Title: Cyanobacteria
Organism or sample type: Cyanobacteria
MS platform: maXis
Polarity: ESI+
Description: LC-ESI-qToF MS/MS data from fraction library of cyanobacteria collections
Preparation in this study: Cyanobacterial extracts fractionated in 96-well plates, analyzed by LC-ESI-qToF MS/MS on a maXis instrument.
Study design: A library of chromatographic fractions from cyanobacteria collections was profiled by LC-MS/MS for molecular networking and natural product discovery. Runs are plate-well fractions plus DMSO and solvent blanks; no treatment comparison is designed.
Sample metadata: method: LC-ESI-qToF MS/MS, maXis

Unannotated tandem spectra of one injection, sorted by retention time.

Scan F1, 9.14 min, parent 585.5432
216.9185 : 1.00
583.3721 : 0.75
582.3682 : 0.72
404.7460 : 0.71
226.9526 : 0.67
327.2537 : 0.67
362.9215 : 0.67
228.1865 : 0.65
471.2875 : 0.64
581.8593 : 0.64
232.1231 : 0.61
436.8536 : 0.59
305.1345 : 0.58
213.2211 : 0.55
183.1178 : 0.54
296.9930 : 0.54
583.8741 : 0.54
158.9636 : 0.52
264.8766 : 0.52
435.3160 : 0.52
582.7669 : 0.52

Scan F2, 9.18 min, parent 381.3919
379.2468 : 1.00
351.1819 : 0.81
301.1536 : 0.51
364.2914 : 0.44
379.1692 : 0.44
319.1601 : 0.43
342.0948 : 0.41
308.1627 : 0.40
192.0788 : 0.39
321.1599 : 0.39
162.0747 : 0.39
109.1013 : 0.37
97.0643 : 0.33
366.3604 : 0.33
207.1026 : 0.31
212.9219 : 0.30
301.2054 : 0.29
318.1279 : 0.29
181.1226 : 0.28
297.2846 : 0.28
110.1047 : 0.27
221.0973 : 0.27

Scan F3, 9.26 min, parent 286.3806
284.2957 : 1.00
284.3297 : 0.22
220.9340 : 0.21
272.0922 : 0.21
259.2874 : 0.20
193.8783 : 0.18
239.2286 : 0.18
284.0138 : 0.18
133.0517 : 0.17
124.0509 : 0.17
58.0072 : 0.16
268.3044 : 0.16
235.0885 : 0.15
227.1416 : 0.15

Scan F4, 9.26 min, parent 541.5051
539.3541 : 1.00
492.5473 : 0.73
383.2369 : 0.56
457.1392 : 0.55
529.8850 : 0.46
343.2218 : 0.45
270.9910 : 0.44
371.2595 : 0.44
409.3025 : 0.44
502.1105 : 0.44
128.0589 : 0.43
180.1757 : 0.43
498.2875 : 0.42
371.1828 : 0.41
413.2169 : 0.41
538.5917 : 0.41
508.7674 : 0.40
539.8162 : 0.38

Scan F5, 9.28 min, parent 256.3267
209.1896 : 1.00
121.0990 : 0.75
135.1220 : 0.54
223.9682 : 0.53
238.2483 : 0.52
251.1593 : 0.52
233.0553 : 0.49
115.0708 : 0.48
122.1062 : 0.48
208.9370 : 0.48
151.9160 : 0.45
196.9470 : 0.45
202.1416 : 0.43
127.1174 : 0.42
217.1154 : 0.42
239.1585 : 0.42
167.9747 : 0.41
95.0809 : 0.39
159.9867 : 0.39
192.9433 : 0.38
210.1900 : 0.38
249.7862 : 0.38

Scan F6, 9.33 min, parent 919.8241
789.9943 : 1.00
592.2593 : 0.89
593.2651 : 0.63
651.0978 : 0.56
227.9465 : 0.55
371.1643 : 0.55
825.3721 : 0.55
566.9580 : 0.54
607.2600 : 0.52
373.1490 : 0.51
430.9475 : 0.51
868.2197 : 0.51
262.9246 : 0.50
264.9742 : 0.49
441.8888 : 0.49
899.1565 : 0.49
917.5143 : 0.49
326.1643 : 0.48
430.9024 : 0.48
545.9606 : 0.48
751.1313 : 0.48
628.8585 : 0.46

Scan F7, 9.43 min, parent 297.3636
256.2618 : 1.00
158.9620 : 0.11
257.2650 : 0.11
140.1519 : 0.09
251.2000 : 0.08
184.8914 : 0.07
253.0801 : 0.06
191.1396 : 0.06
259.2620 : 0.06
90.9757 : 0.06
183.1341 : 0.06
247.0729 : 0.06
258.2753 : 0.06
199.1338 : 0.05
182.8972 : 0.05
226.9504 : 0.05
256.2271 : 0.05
226.7641 : 0.05

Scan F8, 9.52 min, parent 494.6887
226.9495 : 1.00
288.9205 : 0.30
466.0407 : 0.16
437.2283 : 0.15
492.5465 : 0.15
242.2810 : 0.15
476.8119 : 0.14
256.9027 : 0.13
135.0632 : 0.13
271.3307 : 0.13
426.2671 : 0.13
440.1375 : 0.13
481.2689 : 0.13
319.3253 : 0.13
360.9380 : 0.12
383.2411 : 0.12
344.3733 : 0.12
419.8086 : 0.12
209.1467 : 0.12
467.2917 : 0.12
196.0903 : 0.12
292.9297 : 0.12

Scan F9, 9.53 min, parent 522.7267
320.8562 : 1.00
520.6547 : 0.65
212.1156 : 0.60
214.1462 : 0.60
223.1378 : 0.52
519.3206 : 0.49
184.8779 : 0.48
385.2266 : 0.48
418.8795 : 0.48
520.1689 : 0.48
193.1173 : 0.47
372.2651 : 0.47
431.8523 : 0.47
327.1927 : 0.46
503.3736 : 0.45
279.1456 : 0.43
454.3274 : 0.43
520.5770 : 0.43
233.1765 : 0.42
351.2277 : 0.42
439.3196 : 0.41
248.8625 : 0.39

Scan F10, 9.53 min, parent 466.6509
464.2709 : 1.00
464.4355 : 0.98
187.0861 : 0.96
309.0717 : 0.85
463.3130 : 0.81
196.0011 : 0.79
159.1143 : 0.77
242.2763 : 0.77
463.7753 : 0.77
317.9364 : 0.72
392.1628 : 0.70
401.0794 : 0.68

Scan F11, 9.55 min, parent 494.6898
226.9496 : 1.00
492.5554 : 0.31
288.9168 : 0.28
381.3116 : 0.23
362.9256 : 0.21
242.2867 : 0.20
237.1866 : 0.17
385.2307 : 0.17
195.0969 : 0.17
327.2073 : 0.16
145.1044 : 0.15
292.9046 : 0.14
396.2602 : 0.14
422.8192 : 0.14
492.2451 : 0.14
158.9663 : 0.14
271.3218 : 0.14
310.8342 : 0.14
481.3726 : 0.14
344.1805 : 0.14
400.8327 : 0.14
160.0923 : 0.13

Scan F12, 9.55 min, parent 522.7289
388.8409 : 1.00
184.8969 : 0.70
520.5688 : 0.67
504.9736 : 0.63
266.1319 : 0.59
300.1672 : 0.59
321.2343 : 0.55
479.3227 : 0.52
252.8682 : 0.50
200.1011 : 0.48
345.2678 : 0.45
271.3185 : 0.44
445.2709 : 0.43
494.2189 : 0.42
269.3031 : 0.41
453.3061 : 0.41
270.3145 : 0.33

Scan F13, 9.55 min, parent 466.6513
270.3295 : 1.00
278.7270 : 0.83
308.1281 : 0.69
175.9989 : 0.68
449.2605 : 0.65
135.0518 : 0.61
243.2841 : 0.61
318.9878 : 0.59
359.2088 : 0.59
242.2733 : 0.58
329.8403 : 0.58
419.1935 : 0.56
460.1786 : 0.54
155.1459 : 0.51

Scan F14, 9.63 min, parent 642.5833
335.2540 : 1.00
640.4290 : 0.16
304.8947 : 0.16
639.4141 : 0.14
639.9475 : 0.12
158.9686 : 0.09
640.9683 : 0.09
639.8939 : 0.08
207.0625 : 0.08
290.9473 : 0.07
441.1523 : 0.07
294.9287 : 0.07
166.1303 : 0.07
216.9244 : 0.07
456.8416 : 0.07
181.1279 : 0.07
442.8822 : 0.07
640.9307 : 0.07
576.3715 : 0.07
319.2433 : 0.07
316.2672 : 0.06
334.2128 : 0.06

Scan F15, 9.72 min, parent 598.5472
595.3699 : 1.00
272.2036 : 0.50
596.9218 : 0.46
349.3092 : 0.44
365.1651 : 0.44
273.1796 : 0.44
465.2028 : 0.44
507.2288 : 0.44
133.0815 : 0.43
333.1838 : 0.41
526.8430 : 0.41
534.9815 : 0.41
371.2823 : 0.39
528.6578 : 0.39
226.9471 : 0.38
362.9205 : 0.37
595.9217 : 0.36
201.1661 : 0.35
261.8795 : 0.35
430.9221 : 0.34
393.2861 : 0.33
475.3828 : 0.33

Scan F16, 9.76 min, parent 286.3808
284.2882 : 1.00
251.1554 : 0.33
198.9145 : 0.31
271.1966 : 0.30
243.1253 : 0.26
261.8960 : 0.26
220.9326 : 0.25
223.1408 : 0.25
161.0981 : 0.23
284.3271 : 0.23
245.0933 : 0.22
231.0811 : 0.22
240.8593 : 0.22

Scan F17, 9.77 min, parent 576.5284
301.9031 : 1.00
229.0137 : 0.97
574.3988 : 0.90
574.9057 : 0.90
109.0713 : 0.85
566.9030 : 0.76
438.1851 : 0.75
283.1322 : 0.73
422.8509 : 0.73
569.6971 : 0.71
242.9236 : 0.69
235.0913 : 0.68
308.8893 : 0.68
362.9287 : 0.68
553.3116 : 0.68
573.4046 : 0.68
321.1658 : 0.64
441.2479 : 0.64
310.8404 : 0.61
453.8856 : 0.61
573.8892 : 0.61
226.9465 : 0.59

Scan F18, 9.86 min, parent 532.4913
529.3777 : 1.00
226.9490 : 0.83
362.9276 : 0.68
530.3632 : 0.67
153.1323 : 0.62
221.9772 : 0.58
254.1355 : 0.53
265.1698 : 0.52
263.9095 : 0.51
530.5292 : 0.49
360.8852 : 0.43
361.2672 : 0.41
529.8839 : 0.41
461.2676 : 0.40
296.8596 : 0.39
395.9235 : 0.38
306.8753 : 0.37
469.1348 : 0.37
530.3171 : 0.37
176.1308 : 0.36
203.0988 : 0.36
277.9070 : 0.36

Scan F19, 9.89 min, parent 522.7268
388.8472 : 1.00
520.5731 : 0.89
320.8615 : 0.45
177.1201 : 0.38
374.1955 : 0.36
236.1214 : 0.34
232.1266 : 0.34
203.9023 : 0.33
207.1144 : 0.33
273.9670 : 0.31
225.1073 : 0.30
385.8796 : 0.29
482.8803 : 0.29
144.0732 : 0.29
372.1044 : 0.27
386.1846 : 0.27
270.2544 : 0.25
279.1659 : 0.25
489.8140 : 0.25
133.0819 : 0.25
184.8904 : 0.25
252.8810 : 0.25

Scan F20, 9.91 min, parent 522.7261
520.5771 : 1.00
270.3216 : 0.80
388.8467 : 0.50
389.8620 : 0.46
343.1199 : 0.45
402.2132 : 0.45
492.9953 : 0.41
218.9254 : 0.41
144.0734 : 0.39
282.2770 : 0.39
320.8592 : 0.39
365.3001 : 0.39
433.0453 : 0.39
414.3560 : 0.38
385.1714 : 0.37
460.7176 : 0.36
289.2063 : 0.35
184.8869 : 0.34
465.2477 : 0.34
521.1558 : 0.34
303.9340 : 0.33
337.9678 : 0.33

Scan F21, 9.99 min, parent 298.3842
257.2440 : 1.00
229.2135 : 0.82
230.2155 : 0.39
252.2102 : 0.33
258.2453 : 0.31
184.8861 : 0.22
258.2801 : 0.22
163.1049 : 0.21
211.2122 : 0.21
103.0733 : 0.19
128.0004 : 0.19
158.8433 : 0.18
245.1716 : 0.18
209.1927 : 0.17
252.8745 : 0.15

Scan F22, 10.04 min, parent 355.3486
353.2801 : 1.00
295.2737 : 0.64
314.2917 : 0.64
229.1010 : 0.58
230.1413 : 0.57
342.1238 : 0.57
137.0965 : 0.53
287.0533 : 0.51
129.0877 : 0.49
331.2993 : 0.47

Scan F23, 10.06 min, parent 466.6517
461.5315 : 1.00
315.9660 : 0.90
330.1828 : 0.90
430.9711 : 0.84
295.1984 : 0.80
355.2587 : 0.80
387.9489 : 0.80
397.1906 : 0.75
375.8552 : 0.73
444.1373 : 0.65
422.3728 : 0.63

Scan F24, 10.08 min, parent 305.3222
157.9435 : 1.00
158.9579 : 0.98
238.9046 : 0.98
302.7360 : 0.92
121.0063 : 0.90
232.8625 : 0.87
303.1266 : 0.83
90.9695 : 0.81
270.8747 : 0.79
225.9038 : 0.77
263.1135 : 0.77
260.8878 : 0.75

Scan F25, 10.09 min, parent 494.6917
226.9509 : 1.00
362.9253 : 0.27
492.5451 : 0.24
158.9677 : 0.22
220.0088 : 0.22
226.1521 : 0.21
491.9449 : 0.21
423.8118 : 0.18
102.0873 : 0.18
244.7936 : 0.18
356.9024 : 0.18
493.1815 : 0.18
288.9200 : 0.17
343.1463 : 0.17
423.1361 : 0.17
233.1572 : 0.17
302.2899 : 0.17
425.1330 : 0.16
430.1688 : 0.16
430.9063 : 0.16
469.1065 : 0.16
424.2379 : 0.16

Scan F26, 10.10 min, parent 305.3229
303.1368 : 1.00
303.1841 : 0.91
161.1072 : 0.77
158.9675 : 0.72
264.1239 : 0.69
225.1948 : 0.68
302.7350 : 0.60
113.0550 : 0.57
222.2155 : 0.57
294.1786 : 0.57
216.8964 : 0.56
240.9010 : 0.54
287.8207 : 0.51

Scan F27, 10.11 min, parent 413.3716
410.4670 : 1.00
301.1439 : 0.60
411.4736 : 0.31
379.2710 : 0.20
171.0016 : 0.20
270.3337 : 0.20
371.1612 : 0.20
348.9871 : 0.19
348.2849 : 0.19
134.1064 : 0.18
190.0145 : 0.18
302.1379 : 0.18
189.0128 : 0.17
372.1672 : 0.16

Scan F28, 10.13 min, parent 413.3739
410.4682 : 1.00
301.1378 : 0.49
411.4737 : 0.44
371.1626 : 0.32
411.3109 : 0.24
226.9499 : 0.21
135.0571 : 0.18
388.1373 : 0.17
203.1786 : 0.16
389.1730 : 0.15
145.1002 : 0.15
302.1464 : 0.14
338.9404 : 0.14
395.3171 : 0.14
298.3150 : 0.14
332.3419 : 0.14
370.1368 : 0.14
413.3772 : 0.14
177.1231 : 0.13
375.2153 : 0.13
284.9506 : 0.13
325.2086 : 0.13

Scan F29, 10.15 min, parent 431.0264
226.9494 : 1.00
227.9520 : 0.15
320.8566 : 0.14
429.3088 : 0.13
158.9627 : 0.12
184.8857 : 0.09
400.7482 : 0.09
162.9050 : 0.08
362.9337 : 0.08
230.9310 : 0.07
415.2458 : 0.07
428.2274 : 0.07
259.1117 : 0.07
347.2558 : 0.07
136.1090 : 0.06
374.2639 : 0.06
198.1387 : 0.06
252.1979 : 0.06
311.2859 : 0.06
393.1599 : 0.06
133.9608 : 0.05
250.8787 : 0.05

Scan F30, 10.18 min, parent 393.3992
149.0235 : 1.00
167.0326 : 0.32
158.9642 : 0.15
226.9495 : 0.13
168.0372 : 0.11
183.2156 : 0.11
316.1118 : 0.09
151.0422 : 0.08
329.2224 : 0.08
255.0852 : 0.08
381.1013 : 0.08
72.0848 : 0.08
328.3636 : 0.08
354.0602 : 0.08
281.1766 : 0.07
391.3014 : 0.07
275.1309 : 0.07
391.3393 : 0.07
113.1457 : 0.06
386.7667 : 0.06
213.7772 : 0.06
336.6987 : 0.06
